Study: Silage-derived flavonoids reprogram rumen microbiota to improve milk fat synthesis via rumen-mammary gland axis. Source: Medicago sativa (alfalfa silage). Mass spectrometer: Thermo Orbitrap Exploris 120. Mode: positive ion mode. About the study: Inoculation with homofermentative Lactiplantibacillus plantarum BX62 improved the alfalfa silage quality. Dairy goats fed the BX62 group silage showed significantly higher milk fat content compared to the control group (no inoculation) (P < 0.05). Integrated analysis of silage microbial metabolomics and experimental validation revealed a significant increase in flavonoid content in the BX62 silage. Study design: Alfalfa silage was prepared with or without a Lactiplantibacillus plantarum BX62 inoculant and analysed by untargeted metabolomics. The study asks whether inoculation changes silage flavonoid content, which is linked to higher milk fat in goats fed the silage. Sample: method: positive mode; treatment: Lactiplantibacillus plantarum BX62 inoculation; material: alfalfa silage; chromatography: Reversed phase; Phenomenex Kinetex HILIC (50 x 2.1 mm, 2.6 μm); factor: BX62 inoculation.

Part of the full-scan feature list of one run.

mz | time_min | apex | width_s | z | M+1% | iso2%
447.4044 | 5.61 | 3.3e6 | 3 | 1 | 29 | -
1024.8297 | 5.61 | 2.7e6 | 4 | 1 | 67 | 37
492.4623 | 5.61 | 2.3e6 | 3 | 1 | 32 | -
599.4677 | 5.61 | 1.8e6 | 3 | 1 | 33 | -
75.1874 | 5.61 | 1.7e6 | 2 | - | - | -
464.4313 | 5.61 | 1.6e6 | 3 | 1 | 30 | -
800.7127 | 5.61 | 1.4e6 | 3 | 1 | 61 | -
1022.8152 | 5.61 | 1.4e6 | 4 | 1 | 77 | -
580.5305 | 5.62 | 2.5e6 | 6 | - | - | -
586.4351 | 5.62 | 1.8e6 | 6 | 1 | 50 | -
589.4828 | 5.62 | 1.5e6 | 3 | 1 | 53 | -
603.4625 | 5.62 | 1.4e6 | 3 | 1 | 43 | -
312.3260 | 5.62 | 6.5e6 | 3 | 1 | 21 | -
575.4679 | 5.62 | 2.3e6 | 4 | 1 | 40 | -
645.5077 | 5.62 | 1.3e6 | 4 | 1 | 58 | -
542.4209 | 5.62 | 1.2e6 | 3 | - | - | -
703.3855 | 5.63 | 7.7e6 | 4 | 1 | 49 | 12
305.2474 | 5.63 | 2.1e6 | 9 | 1 | 27 | -
587.4679 | 5.63 | 1.5e6 | 4 | 1 | 44 | -
499.2690 | 5.63 | 1.5e6 | 7 | 1 | 41 | -
470.4209 | 5.63 | 1.5e6 | 4 | - | - | -
571.4729 | 5.63 | 1.2e6 | 4 | 1 | 53 | -
404.3160 | 5.64 | 7.4e6 | 5 | 1 | 29 | 5
747.6073 | 5.64 | 7.3e6 | 4 | 1 | 76 | 25
903.5631 | 5.64 | 5.4e6 | 5 | 1 | 58 | -
677.3700 | 5.64 | 4.2e6 | 3 | 1 | 47 | 12
487.3782 | 5.64 | 2.1e6 | 4 | 1 | 33 | -
691.3858 | 5.64 | 2.0e6 | 3 | 1 | 46 | -
766.6226 | 5.64 | 2.0e6 | 5 | 1 | 45 | -
780.6008 | 5.64 | 1.3e6 | 7 | 1 | 70 | -
538.5193 | 5.64 | 5.6e6 | 4 | 1 | 34 | -
683.5249 | 5.64 | 5.2e6 | 5 | 1 | 49 | -
505.3886 | 5.64 | 2.6e6 | 4 | 1 | 31 | -
765.6166 | 5.64 | 2.5e6 | 5 | - | - | -
477.3941 | 5.64 | 2.3e6 | 4 | 1 | 32 | -
761.5873 | 5.64 | 2.1e6 | 17 | 1 | 57 | -
295.2266 | 5.65 | 2.6e6 | 8 | 1 | 20 | -
729.4012 | 5.65 | 2.6e6 | 3 | 1 | 54 | 14
756.5220 | 5.65 | 1.7e6 | 10 | 1 | 49 | -
598.5406 | 5.65 | 2.8e6 | 3 | 1 | 30 | -
763.6019 | 5.65 | 2.2e6 | 21 | 1 | 78 | -
625.4836 | 5.65 | 2.1e6 | 5 | 1 | 35 | -
745.5924 | 5.65 | 2.0e6 | 21 | 1 | 67 | -
779.5951 | 5.65 | 1.9e6 | 7 | - | - | -
622.5405 | 5.65 | 1.6e6 | 7 | 1 | 28 | -
573.4526 | 5.65 | 1.5e6 | 6 | - | - | -
639.6077 | 5.65 | 1.2e6 | 2 | - | - | -
617.3491 | 5.66 | 6.4e6 | 4 | 1 | 40 | -
537.5356 | 5.66 | 5.9e6 | 4 | 1 | 22 | -
404.2831 | 5.66 | 4.3e6 | 4 | 1 | 19 | -
557.6023 | 5.66 | 4.1e6 | 2 | 1 | 44 | -
463.3783 | 5.66 | 3.9e6 | 6 | - | - | -
575.6130 | 5.66 | 2.5e6 | 2 | 1 | 38 | -
538.4835 | 5.66 | 2.1e6 | 3 | 1 | 29 | -
627.6064 | 5.66 | 1.6e6 | 2 | 1 | 42 | -
403.3781 | 5.66 | 1.3e6 | 3 | - | - | -
604.5309 | 5.67 | 6.7e6 | 4 | 1 | 37 | -
447.3138 | 5.67 | 2.7e6 | 4 | 1 | 26 | -
465.3944 | 5.67 | 1.8e6 | 3 | 1 | 35 | -
519.4042 | 5.67 | 1.6e6 | 3 | 1 | 34 | -
583.5301 | 5.67 | 1.5e6 | 4 | 1 | 43 | -
574.4917 | 5.68 | 3.1e6 | 13 | - | - | -
391.3571 | 5.68 | 2.1e6 | 3 | 1 | 25 | -
685.5372 | 5.68 | 2.1e6 | 4 | 1 | 47 | -
719.5452 | 5.68 | 2.1e6 | 3 | 1 | 48 | -
561.4882 | 5.68 | 2.0e6 | 12 | 1 | 41 | -
489.3942 | 5.69 | 2.1e6 | 4 | 1 | 32 | -
685.4813 | 5.69 | 7.3e6 | 13 | 1 | 42 | -
605.3489 | 5.69 | 3.9e6 | 3 | 1 | 45 | 11
569.2950 | 5.69 | 2.6e6 | 3 | 1 | 36 | 33
603.5351 | 5.69 | 2.5e6 | 13 | - | - | -
715.5274 | 5.70 | 2.8e6 | 13 | - | - | -
444.4201 | 5.70 | 2.7e6 | 5 | 1 | 36 | -
451.3782 | 5.70 | 1.3e6 | 3 | - | - | -
102.0912 | 5.71 | 8.6e6 | 2 | - | - | -
613.4832 | 5.71 | 6.6e6 | 3 | 1 | 39 | -
577.5173 | 5.71 | 3.0e6 | 13 | - | - | -
603.4986 | 5.71 | 3.4e6 | 3 | 1 | 42 | 9
713.5112 | 5.71 | 3.0e6 | 13 | - | - | -
461.3991 | 5.72 | 2.0e6 | 4 | 1 | 36 | -
552.4326 | 5.73 | 7.2e6 | 5 | 1 | 56 | -
413.3781 | 5.74 | 1.7e6 | 5 | 1 | 32 | -
562.5199 | 5.74 | 1.4e6 | 11 | 1 | 29 | -
585.4880 | 5.75 | 2.5e6 | 7 | 1 | 43 | -
449.3417 | 5.76 | 5.8e6 | 3 | 1 | 34 | 5
589.4834 | 5.76 | 3.1e6 | 6 | 1 | 45 | -
605.4784 | 5.76 | 1.9e6 | 6 | 1 | 45 | -
398.3631 | 5.76 | 1.4e6 | 5 | 1 | 29 | -
633.3474 | 5.76 | 1.3e6 | 3 | 1 | 44 | -
144.1018 | 5.76 | 5.4e6 | 19 | - | - | -
449.3989 | 5.76 | 2.2e6 | 4 | 1 | 31 | -
88.0755 | 5.76 | 2.2e6 | 41 | - | - | -
726.4283 | 5.76 | 2.0e6 | 3 | 1 | 45 | 19
887.5675 | 5.77 | 3.3e6 | 7 | 1 | 58 | 20
352.3574 | 5.78 | 2.0e6 | 3 | 1 | 23 | -
684.4544 | 5.78 | 1.6e6 | 5 | - | - | -
650.5358 | 5.78 | 1.4e6 | 9 | 1 | 51 | -
591.4991 | 5.78 | 2.6e6 | 5 | 1 | 48 | -
527.4673 | 5.80 | 6.5e6 | 4 | 1 | 38 | 6
433.3679 | 5.80 | 5.6e6 | 5 | 1 | 31 | -
415.3573 | 5.80 | 3.1e6 | 5 | - | - | -
509.4569 | 5.80 | 2.6e6 | 5 | 1 | 42 | -
427.3938 | 5.80 | 1.7e6 | 6 | 1 | 35 | -
549.4883 | 5.81 | 2.1e6 | 13 | - | - | -
754.5384 | 5.81 | 1.5e6 | 7 | - | - | -
573.4882 | 5.82 | 7.2e6 | 13 | - | - | -
599.5035 | 5.82 | 6.2e6 | 12 | 1 | 43 | -
705.4014 | 5.82 | 5.6e6 | 4 | 1 | 49 | 11
615.4986 | 5.82 | 5.0e6 | 5 | 1 | 41 | 8
331.0812 | 5.82 | 2.9e6 | 13 | 1 | 18 | -
391.3572 | 5.82 | 2.8e6 | 3 | 1 | 24 | -
416.3641 | 5.82 | 2.4e6 | 5 | 1 | 41 | -
601.5186 | 5.82 | 2.2e6 | 13 | - | - | -
597.4883 | 5.82 | 2.1e6 | 5 | 1 | 51 | -
759.5725 | 5.82 | 1.9e6 | 7 | - | - | -
697.4805 | 5.82 | 1.9e6 | 15 | - | - | -
79.0211 | 5.82 | 1.8e6 | 14 | - | - | -
624.5563 | 5.82 | 1.7e6 | 15 | 1 | 43 | -
572.5259 | 5.82 | 1.7e6 | 6 | 1 | 37 | -
287.0550 | 5.82 | 1.5e6 | 9 | 1 | 15 | -
716.5291 | 5.82 | 1.4e6 | 13 | - | - | -
673.4802 | 5.82 | 1.3e6 | 12 | - | - | -
671.4658 | 5.82 | 1.3e6 | 11 | 1 | 41 | -
901.5469 | 5.82 | 1.2e6 | 8 | - | - | -
747.5182 | 5.82 | 1.2e6 | 12 | 1 | 32 | -
85.0759 | 5.83 | 4.0e6 | 1 | - | - | -
100.0755 | 5.83 | 1.5e6 | 19 | - | - | -
756.5546 | 5.85 | 6.3e6 | 4 | 1 | 44 | -
730.5382 | 5.85 | 6.2e6 | 7 | 1 | 44 | -
758.5686 | 5.85 | 3.4e6 | 7 | - | - | -
760.5843 | 5.85 | 2.8e6 | 6 | - | - | -
728.5228 | 5.85 | 2.4e6 | 7 | 1 | 45 | -
596.5257 | 5.85 | 1.7e6 | 6 | 1 | 41 | -
636.5568 | 5.85 | 1.5e6 | 8 | 1 | 44 | 26
419.3521 | 5.85 | 1.4e6 | 4 | 1 | 32 | -
648.5564 | 5.86 | 1.5e6 | 11 | 1 | 46 | -
660.5566 | 5.87 | 3.3e6 | 5 | 1 | 44 | 12
704.5223 | 5.87 | 2.2e6 | 6 | 1 | 46 | -
702.5077 | 5.87 | 1.3e6 | 7 | 1 | 40 | -
621.3074 | 5.87 | 9.5e6 | 2 | 1 | 35 | 8
280.2634 | 5.87 | 9.2e6 | 3 | 1 | 21 | -
607.2917 | 5.87 | 6.4e6 | 3 | 1 | 39 | -
256.2634 | 5.87 | 5.5e6 | 3 | 1 | 16 | -
132.1018 | 5.87 | 5.3e6 | 11 | - | - | -
632.5257 | 5.87 | 4.4e6 | 7 | 1 | 46 | 14
274.2740 | 5.87 | 4.0e6 | 9 | 1 | 16 | -
324.2895 | 5.87 | 3.1e6 | 3 | - | - | -
709.4783 | 5.87 | 2.6e6 | 6 | 1 | 47 | -
284.2947 | 5.87 | 2.3e6 | 2 | 1 | 23 | -
118.0861 | 5.87 | 2.2e6 | 13 | - | - | -
302.3053 | 5.87 | 2.1e6 | 7 | 1 | 19 | 13
609.2708 | 5.87 | 1.6e6 | 3 | 1 | 38 | -
707.4624 | 5.87 | 1.5e6 | 5 | 1 | 53 | -
265.2524 | 5.87 | 1.3e6 | 3 | - | - | -
74.0964 | 5.88 | 9.7e6 | 7 | 1 | 5 | -
309.2788 | 5.88 | 1.6e6 | 5 | - | - | -
263.2368 | 5.88 | 1.3e6 | 4 | - | - | -
142.1225 | 5.89 | 1.9e6 | 7 | - | - | -
318.3004 | 5.89 | 1.9e6 | 8 | 1 | 21 | -
733.4782 | 5.89 | 1.7e6 | 5 | 1 | 41 | 29
300.2896 | 5.89 | 1.8e6 | 5 | 1 | 18 | -
577.4231 | 5.90 | 1.2e6 | 3 | 1 | 36 | -
99.0551 | 5.91 | 3.6e6 | 2 | - | - | -
87.0915 | 5.91 | 3.0e6 | 3 | - | - | -
76.0392 | 5.91 | 2.6e6 | 3 | - | - | -
74.0600 | 5.91 | 2.4e6 | 5 | - | - | -
145.1334 | 5.91 | 2.2e6 | 2 | - | - | -
128.1181 | 5.91 | 1.6e6 | 2 | - | - | -
101.0708 | 5.91 | 1.5e6 | 3 | - | - | -
144.1381 | 5.91 | 1.5e6 | 2 | - | - | -
637.4806 | 5.91 | 7.8e6 | 3 | 1 | 43 | 10
338.2666 | 5.94 | 2.6e6 | 4 | 1 | 20 | -
653.4539 | 5.94 | 1.7e6 | 4 | 1 | 43 | -
515.0080 | 5.96 | 5.5e6 | 3 | 1 | 13 | -
597.0112 | 5.96 | 2.5e6 | 3 | 1 | 16 | -
679.0144 | 5.96 | 1.4e6 | 3 | 1 | 21 | -
